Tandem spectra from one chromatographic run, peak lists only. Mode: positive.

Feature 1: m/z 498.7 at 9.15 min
173.5 49
371.5 55
389.5 47
403.6 63
431.6 90
431.6 43
445.7 48
449.6 39
449.6 100
462.7 66
463.7 90
463.7 71
464.7 41
481.7 67

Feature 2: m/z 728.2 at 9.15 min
146.8 1
146.9 1
173.5 1
197.9 1
400.8 1
674.1 1
675.1 1
690.4 1
692.1 5
693.1 4
710.1 16
711.2 9
726.6 1
728.2 100

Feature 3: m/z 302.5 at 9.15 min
83.2 7
95.1 7
113.2 10
123.2 19
139.2 23
147.3 12
171.3 14
189.3 29
207.3 71
217.3 31
235.4 52
253.4 100
271.4 28
285.5 16

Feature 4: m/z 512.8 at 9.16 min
173.5 44
385.5 40
417.6 42
417.6 57
445.6 49
445.6 70
463.6 47
463.7 78
477.6 40
477.7 100
478.7 51
495.7 44
495.7 60
512.8 35

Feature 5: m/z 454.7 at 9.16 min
299.4 35
345.5 51
359.5 60
359.5 36
377.5 50
387.5 44
387.6 46
401.6 35
405.6 83
405.6 52
419.6 77
419.6 69
437.6 100
437.7 62

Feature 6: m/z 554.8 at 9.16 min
126.1 51
259.5 8
277.5 17
278.4 11
290.4 5
320.5 7
402.7 100
412.7 6
430.7 22
487.7 6
505.7 8
505.7 7
519.7 8
555.0 7

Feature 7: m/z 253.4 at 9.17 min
107.2 41
123.2 36
133.2 53
139.2 74
165.3 37
175.3 39
193.3 42
193.3 100
198.3 44
207.3 35
217.3 51
221.3 78
235.4 78
253.4 82

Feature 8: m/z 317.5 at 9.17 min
97.2 25
99.1 15
123.2 13
141.2 100
159.2 26
187.2 74
197.3 18
239.4 17
243.4 93
243.4 13
257.4 31
285.4 16
317.5 12
317.5 27

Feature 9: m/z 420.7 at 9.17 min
73.1 10
106.2 6
173.5 7
270.5 10
288.6 79
289.6 13
343.5 8
371.5 5
385.6 5
389.5 6
403.6 8
403.6 6
420.6 5
420.7 100

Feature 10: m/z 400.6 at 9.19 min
173.5 31
231.3 36
245.4 45
263.4 34
273.4 47
291.4 53
305.4 60
319.4 41
323.5 48
333.5 44
351.5 100
365.5 66
365.6 36
383.6 46

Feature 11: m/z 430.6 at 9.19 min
275.4 35
303.4 48
321.5 50
331.4 34
331.5 39
335.5 52
349.5 47
353.5 33
363.5 56
363.5 42
381.5 100
395.6 68
395.6 37
413.6 49

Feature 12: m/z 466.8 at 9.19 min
357.5 5
371.5 5
371.6 6
389.5 6
399.6 6
403.6 6
417.6 10
417.6 9
431.6 7
431.6 11
449.6 12
449.7 9
466.7 6
466.8 100

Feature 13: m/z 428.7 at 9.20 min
301.4 48
315.5 43
319.4 41
333.5 41
333.5 65
351.5 52
361.5 81
375.6 37
379.5 73
379.6 87
393.5 46
393.6 100
411.6 71
411.6 79

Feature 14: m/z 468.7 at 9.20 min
341.5 38
355.5 38
359.5 48
373.5 58
387.5 43
391.6 49
401.6 65
401.6 36
405.6 43
419.6 100
433.6 100
433.7 78
451.6 92
451.7 53

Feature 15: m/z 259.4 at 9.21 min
67.1 12
91.1 14
107.2 35
121.2 35
125.2 34
131.2 55
139.2 26
149.2 53
153.2 57
167.3 49
181.3 22
195.3 100
213.3 72
227.4 19

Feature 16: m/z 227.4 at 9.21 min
55.1 18
81.2 21
91.1 25
93.2 18
107.2 36
121.2 47
125.2 67
131.2 65
139.2 39
149.2 52
153.2 73
167.3 81
195.3 100
213.3 29

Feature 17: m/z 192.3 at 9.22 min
72.1 4
91.1 4
100.2 6
109.2 10
119.2 100
192.3 69

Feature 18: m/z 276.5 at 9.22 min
91.1 6
107.2 13
121.2 18
125.2 11
131.2 29
133.2 8
139.2 12
149.2 34
153.2 35
167.3 29
181.3 20
195.3 100
213.3 58
227.4 71

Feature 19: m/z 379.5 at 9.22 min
241.4 43
269.4 36
287.4 34
301.4 42
317.5 36
319.5 47
329.5 42
345.5 65
347.5 46
363.5 37
363.5 84
379.5 34
379.5 100
379.6 47

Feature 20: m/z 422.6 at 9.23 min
258.4 46
284.4 39
288.4 48
316.4 67
327.5 44
344.5 44
345.5 48
373.5 63
387.6 74
390.6 39
405.6 39
405.6 100
422.6 41
422.6 45

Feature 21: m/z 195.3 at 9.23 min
55.1 34
79.1 35
91.1 40
107.2 58
121.2 56
125.2 57
125.2 34
131.2 88
135.2 39
149.2 64
153.2 34
167.3 100
195.3 81
195.3 34

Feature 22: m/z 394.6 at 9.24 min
165.2 17
207.3 16
257.4 15
285.4 15
299.5 18
317.5 19
327.5 18
345.5 15
345.5 100
346.5 16
359.5 24
377.5 25
377.6 43
394.6 16

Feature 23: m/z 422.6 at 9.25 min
258.4 70
284.4 48
288.4 58
316.4 91
327.5 47
330.4 48
344.5 57
345.5 56
373.5 63
387.6 68
390.6 42
405.6 46
405.6 100
422.6 41

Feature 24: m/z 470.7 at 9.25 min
317.5 31
345.5 35
363.5 39
373.5 28
377.5 48
391.5 35
395.6 32
405.6 63
405.6 40
423.6 100
423.6 29
437.6 62
437.7 41
455.6 50

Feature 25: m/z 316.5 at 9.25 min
95.1 79
95.2 11
111.2 14
151.2 13
155.3 10
189.3 36
191.3 19
207.3 16
223.4 10
231.4 65
249.4 100
263.4 15
267.4 16
281.5 34

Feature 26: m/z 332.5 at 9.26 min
149.2 6
151.3 7
159.3 11
187.3 21
205.3 44
215.3 15
223.4 6
233.3 100
234.4 11
251.4 37
265.4 64
266.4 9
297.5 6
332.6 9

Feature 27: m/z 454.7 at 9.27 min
299.4 33
345.5 47
359.5 52
363.5 36
377.5 52
387.5 45
387.6 50
401.6 36
405.6 100
405.6 48
419.6 67
419.6 70
437.6 97
437.7 65

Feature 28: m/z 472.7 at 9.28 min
109.2 39
181.3 41
347.5 51
365.5 47
375.5 57
379.6 59
389.5 54
393.5 63
407.6 100
425.6 47
425.6 100
433.6 40
439.6 71
457.7 38

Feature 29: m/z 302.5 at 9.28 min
97.2 5
111.2 8
135.3 8
151.2 9
157.3 5
171.3 12
189.3 17
199.3 8
207.3 40
217.3 28
225.4 9
235.4 56
253.4 100
254.4 6

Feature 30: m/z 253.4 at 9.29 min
105.2 32
111.2 53
119.2 25
133.2 23
151.2 35
157.3 24
171.3 55
189.3 55
199.3 25
207.3 100
217.3 64
221.3 27
235.4 84
253.4 25

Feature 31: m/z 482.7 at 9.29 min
355.5 43
373.5 39
387.6 51
401.6 39
405.6 41
415.6 70
433.6 45
433.6 89
447.6 39
447.6 100
447.7 41
465.6 51
465.7 91
482.7 35

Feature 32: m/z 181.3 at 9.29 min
79.1 4
81.2 5
93.2 10
95.2 10
107.2 19
117.1 5
121.2 4
121.2 13
135.3 28
139.2 5
140.1 4
145.2 8
163.3 20
181.3 100

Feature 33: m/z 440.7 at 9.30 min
315.4 37
333.5 38
347.5 47
347.5 34
361.5 43
365.5 47
375.5 50
375.6 45
379.6 34
393.5 100
393.6 44
407.6 73
407.6 59
425.6 73

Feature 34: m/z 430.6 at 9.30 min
215.3 29
233.3 30
261.4 28
303.4 38
321.5 46
331.4 27
335.5 37
349.5 43
353.5 43
363.5 60
381.5 100
395.6 56
395.6 29
413.6 43

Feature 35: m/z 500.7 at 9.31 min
373.5 48
373.5 43
387.6 46
391.5 43
401.6 57
405.6 49
415.6 46
433.6 79
451.6 89
451.6 86
452.6 45
465.6 52
465.7 100
466.7 43

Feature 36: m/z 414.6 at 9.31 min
289.4 36
289.4 33
307.4 52
317.5 41
321.5 45
321.5 44
335.4 34
335.5 32
339.5 39
349.5 59
367.5 100
367.5 57
381.5 35
381.6 40

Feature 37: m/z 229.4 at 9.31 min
67.1 13
81.2 8
91.1 25
93.2 7
105.2 14
107.2 12
109.2 21
119.2 7
133.2 98
143.2 7
151.3 48
161.3 29
179.3 27
215.3 100

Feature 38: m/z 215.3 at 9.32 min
67.1 18
81.2 11
91.1 30
105.2 19
107.2 17
109.2 33
119.2 8
133.2 100
143.2 8
151.3 51
161.3 24
179.3 9
197.3 21
215.3 69

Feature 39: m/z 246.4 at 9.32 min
67.1 4
91.1 9
105.2 4
107.2 6
109.2 10
133.2 50
143.2 3
151.3 29
161.3 14
179.3 18
197.3 25
211.3 5
215.3 100
229.4 12

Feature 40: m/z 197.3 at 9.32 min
55.1 15
67.1 42
81.2 32
91.1 56
93.2 16
105.2 42
107.2 24
109.2 39
119.2 17
133.2 100
137.2 14
151.3 41
161.3 27
197.3 13

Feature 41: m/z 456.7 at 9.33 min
331.4 43
331.5 41
349.5 42
363.5 60
377.5 36
377.5 36
381.5 39
391.5 51
391.6 69
409.6 100
409.6 60
423.6 54
423.6 67
441.6 37

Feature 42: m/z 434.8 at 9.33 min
75.1 15
85.1 6
106.2 5
270.5 7
288.6 100
289.6 14
339.5 4
357.5 6
385.5 5
399.6 4
403.6 5
417.6 10
434.6 6
434.8 80

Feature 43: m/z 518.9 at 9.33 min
173.5 1
173.5 2
451.6 1
469.6 1
482.8 3
483.7 1
483.8 1
500.8 21
501.7 2
501.8 9
518.7 2
518.8 2
518.8 2
518.9 100

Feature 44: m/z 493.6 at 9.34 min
85.1 15
89.1 19
91.1 12
93.2 16
105.2 13
117.2 11
131.2 12
133.2 17
143.2 15
459.7 11
477.7 14
493.6 100
493.7 23
493.7 39

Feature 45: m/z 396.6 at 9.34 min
95.2 39
145.2 23
201.3 30
217.3 27
245.4 33
262.4 51
276.4 65
294.5 30
319.5 24
336.5 100
347.5 29
361.5 30
379.6 37
396.6 24

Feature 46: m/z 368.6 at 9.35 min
231.3 61
245.4 54
259.4 45
259.4 67
273.4 57
277.4 45
277.4 63
291.4 50
291.4 51
301.4 57
319.5 71
333.5 77
351.5 45
351.5 100

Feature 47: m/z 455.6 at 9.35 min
301.4 42
329.5 46
347.5 49
357.5 37
361.5 64
379.5 41
379.6 49
389.5 61
407.5 52
407.6 100
421.6 85
421.6 40
439.6 49
439.6 86

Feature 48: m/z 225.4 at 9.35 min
67.1 10
81.2 16
93.2 11
95.2 25
105.2 11
109.2 10
123.2 10
147.3 16
149.2 17
165.3 22
183.3 15
193.3 14
197.3 13
225.4 100

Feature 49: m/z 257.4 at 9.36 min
81.2 10
95.2 15
107.2 6
109.2 6
119.2 7
121.2 7
147.3 15
165.3 11
183.3 9
193.3 6
197.3 10
207.3 5
221.4 5
225.4 100

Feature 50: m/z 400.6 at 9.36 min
245.4 46
263.4 34
273.4 60
287.4 36
291.4 57
305.4 66
319.4 47
323.5 45
333.5 68
333.5 33
351.5 100
365.5 64
365.6 37
383.6 54

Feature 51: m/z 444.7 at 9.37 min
234.3 48
289.4 32
317.5 58
335.5 42
345.5 39
349.5 59
363.5 41
367.5 46
377.5 74
395.5 45
395.6 100
403.6 40
409.6 83
427.6 56

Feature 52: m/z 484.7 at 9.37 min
357.5 43
375.5 44
389.5 46
399.6 35
407.6 33
417.6 61
417.6 65
431.6 33
435.6 100
435.6 69
449.6 70
449.7 90
467.7 64
467.7 45

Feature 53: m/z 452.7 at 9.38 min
325.5 31
339.5 33
343.5 36
357.5 59
375.6 45
385.5 58
389.6 35
403.5 32
403.6 79
417.6 89
417.6 31
435.6 35
435.6 100
452.7 48

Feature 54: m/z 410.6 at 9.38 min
301.4 33
315.5 51
333.5 34
333.5 43
343.5 51
347.5 30
361.5 49
361.5 72
375.6 65
379.6 27
393.5 47
393.6 100
410.6 33
410.6 29

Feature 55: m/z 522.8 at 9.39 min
173.5 84
413.6 48
445.6 50
455.6 49
473.6 78
473.7 67
487.7 85
487.7 94
487.8 48
488.7 49
505.7 100
505.7 92
522.7 96
522.8 53

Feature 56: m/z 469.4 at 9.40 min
168.2 1
169.2 9
173.5 2
174.2 18
175.2 5
186.2 2
327.3 2
342.4 1
419.6 1
420.6 1
434.6 1
434.7 1
452.6 2
469.4 100

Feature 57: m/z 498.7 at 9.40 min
173.5 33
371.5 42
389.5 39
403.6 50
421.6 35
431.6 62
431.6 43
449.6 100
449.7 35
463.7 76
463.7 51
464.7 33
481.7 56
481.7 35

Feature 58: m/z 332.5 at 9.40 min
81.2 5
125.2 6
149.2 17
169.3 5
187.3 9
205.3 38
215.3 7
233.3 69
234.4 8
251.4 16
265.4 100
266.4 11
283.4 4
297.5 7

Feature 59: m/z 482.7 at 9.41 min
173.5 38
355.5 34
373.5 30
387.6 38
405.6 37
415.6 61
419.6 35
433.6 44
433.6 96
447.6 100
447.7 39
465.6 35
465.7 90
465.7 29

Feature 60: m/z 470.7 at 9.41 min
329.5 16
343.5 20
361.5 19
375.5 17
375.6 21
389.5 19
393.5 22
403.6 38
421.6 36
421.6 44
435.6 43
453.6 19
453.7 34
470.4 100

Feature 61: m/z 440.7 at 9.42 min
313.5 36
327.5 38
331.5 44
345.5 65
359.5 35
363.5 34
363.5 38
373.5 76
391.5 49
391.6 100
405.6 39
405.6 93
423.6 53
423.6 94

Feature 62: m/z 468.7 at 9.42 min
169.2 37
174.2 100
175.2 34
359.5 29
373.5 36
391.6 31
401.6 40
401.6 26
419.6 64
419.6 27
433.6 46
433.7 39
451.6 54
451.7 30

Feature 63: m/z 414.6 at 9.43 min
245.4 23
259.4 30
287.4 37
301.4 22
305.4 31
319.5 38
333.5 25
337.5 27
347.5 50
365.5 22
365.5 74
379.6 43
397.6 39
414.7 100

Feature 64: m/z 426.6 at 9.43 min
291.4 37
301.4 54
315.5 43
319.5 41
333.5 53
347.5 40
351.5 54
361.5 87
375.6 40
379.5 79
379.6 91
393.6 100
411.6 48
411.6 85

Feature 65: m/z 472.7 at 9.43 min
173.5 68
287.4 46
315.4 52
333.5 44
347.5 46
361.5 39
375.5 50
379.6 63
393.5 68
407.6 80
425.6 41
425.6 100
439.6 68
457.7 63

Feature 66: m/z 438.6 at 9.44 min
283.4 30
301.4 27
329.5 36
343.5 51
347.5 33
361.5 49
371.5 45
375.6 34
389.5 84
403.6 68
403.6 30
421.6 100
421.6 35
438.6 43

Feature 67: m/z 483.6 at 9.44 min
93.2 12
119.2 13
121.2 13
289.5 11
375.5 11
407.6 11
417.6 16
417.6 13
435.6 27
435.6 12
449.6 17
449.7 14
467.7 20
483.6 100

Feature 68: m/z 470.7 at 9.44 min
343.5 38
357.5 40
361.5 45
361.5 40
375.6 44
389.5 40
393.5 40
403.6 74
421.6 77
421.6 100
435.6 81
453.6 57
453.7 75
470.4 45

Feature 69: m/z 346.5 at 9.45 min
61.1 9
110.2 27
128.2 22
158.2 24
176.2 100
194.3 69
219.4 8
251.4 18
261.4 40
279.4 15
293.5 28
298.5 38
328.5 20
346.5 64

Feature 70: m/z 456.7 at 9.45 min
301.4 39
329.5 42
343.5 38
347.5 48
361.5 56
365.5 33
375.5 35
379.6 41
389.5 76
389.6 41
407.6 100
421.6 77
421.6 44
439.6 75

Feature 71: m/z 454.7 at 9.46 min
341.5 42
345.5 51
359.5 50
359.5 51
377.5 50
387.5 44
387.6 70
391.6 43
405.6 92
405.6 72
419.6 67
419.6 100
437.6 88
437.7 77

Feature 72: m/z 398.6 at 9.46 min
173.5 59
271.4 44
289.4 60
289.4 58
303.5 64
321.5 70
321.5 44
331.5 75
335.5 43
349.5 72
349.5 100
363.5 97
381.5 65
381.6 90

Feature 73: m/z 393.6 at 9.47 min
165.3 31
255.4 32
299.5 39
301.4 31
315.5 42
333.5 35
359.5 63
361.5 39
375.6 40
377.5 61
377.6 66
393.5 73
393.6 100
393.6 37

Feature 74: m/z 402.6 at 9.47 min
159.2 60
173.5 40
215.3 40
275.4 66
293.4 51
303.4 43
307.5 73
321.5 64
325.5 44
335.5 71
353.5 58
353.5 100
367.5 57
402.6 44

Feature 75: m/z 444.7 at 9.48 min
173.5 56
249.4 31
259.4 32
318.6 49
319.4 40
337.5 47
347.5 30
347.5 34
365.5 50
379.5 44
379.6 61
397.5 100
405.6 32
429.6 59

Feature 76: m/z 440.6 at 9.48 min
313.5 35
331.4 33
345.5 68
359.5 36
363.5 43
363.5 37
373.5 58
377.6 33
391.5 67
391.6 100
405.6 33
405.6 95
423.6 61
423.6 96

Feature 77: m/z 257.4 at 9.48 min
81.2 19
95.2 18
119.2 25
123.2 18
133.2 25
147.3 65
157.3 21
165.3 16
175.3 47
175.3 23
193.3 66
193.4 15
221.4 100
239.4 42

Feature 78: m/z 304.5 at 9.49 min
81.2 23
95.2 25
107.2 13
125.2 20
139.2 15
149.3 13
173.3 91
191.3 100
209.4 26
219.4 20
223.4 97
237.4 21
269.4 18
290.4 16

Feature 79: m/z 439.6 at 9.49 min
285.4 38
313.5 44
345.5 71
363.5 38
363.5 46
373.5 71
391.5 49
391.6 99
405.6 38
405.6 100
407.6 38
423.6 56
423.6 99
439.6 53

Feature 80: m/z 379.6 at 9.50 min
227.3 34
241.4 36
259.4 37
285.4 38
287.4 37
301.4 47
317.5 55
319.5 45
329.5 35
345.5 60
347.5 45
363.5 83
379.5 100
379.6 47

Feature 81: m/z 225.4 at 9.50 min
81.2 25
85.0 31
93.2 21
118.1 28
119.2 20
133.2 20
147.3 61
165.3 23
175.3 37
180.4 100
193.3 50
208.4 27
225.4 20
225.4 42

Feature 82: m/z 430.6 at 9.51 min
217.3 45
231.3 57
291.4 42
305.4 51
333.5 59
337.5 44
351.5 77
355.5 42
365.5 67
373.5 58
383.6 100
401.6 63
415.6 77
415.6 84

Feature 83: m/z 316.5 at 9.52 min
81.2 21
119.2 13
123.2 10
139.2 11
161.3 12
185.3 18
187.3 13
203.3 39
221.4 100
231.4 18
249.4 37
267.4 46
281.5 10
299.5 16

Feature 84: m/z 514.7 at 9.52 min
371.5 48
389.5 65
407.5 56
417.6 77
421.6 58
421.6 52
435.6 59
439.6 58
449.6 100
467.6 53
467.7 90
475.7 47
481.7 55
499.7 50

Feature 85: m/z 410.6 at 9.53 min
255.4 38
273.4 37
301.4 44
315.5 59
319.5 40
333.5 36
333.5 54
343.5 58
347.5 36
361.5 38
361.5 90
375.6 84
393.5 57
393.6 100

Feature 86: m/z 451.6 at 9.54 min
169.2 24
339.5 25
357.5 35
375.6 25
385.5 28
403.5 29
403.6 46
417.6 24
417.6 53
435.6 36
435.6 53
451.6 27
451.6 100
451.7 28

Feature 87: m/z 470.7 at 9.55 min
345.5 38
345.5 27
363.5 34
377.5 33
377.6 27
391.5 32
395.6 38
405.6 45
405.6 41
423.6 100
423.6 54
437.6 43
437.7 43
455.6 41

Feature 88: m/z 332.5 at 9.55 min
111.2 44
123.2 17
135.2 7
187.3 13
191.3 4
195.3 6
205.3 22
215.3 16
223.4 25
233.3 32
251.4 100
252.4 11
283.4 9
332.6 23

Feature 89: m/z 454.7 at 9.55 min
327.5 27
359.5 29
359.5 37
377.5 40
387.6 42
391.6 27
401.6 28
405.6 64
405.6 49
419.6 45
419.6 65
437.6 64
437.7 53
454.7 100

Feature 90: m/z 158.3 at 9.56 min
57.1 28
59.1 2
102.2 41
116.2 1
158.3 100

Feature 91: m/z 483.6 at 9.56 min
81.2 10
89.1 21
93.2 16
105.2 7
119.2 9
121.2 7
133.2 12
141.2 11
147.3 12
289.5 16
435.6 10
449.6 8
467.7 9
483.6 100

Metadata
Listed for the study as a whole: Synechococcus, environmental samples
Instrument: Orbitrap ID-X
This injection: extract: PPL solid-phase extraction; method: Orbitrap ID-X, positive mode, MS2
Dataset: DOM Interlab-LCMS 2021 - lab13
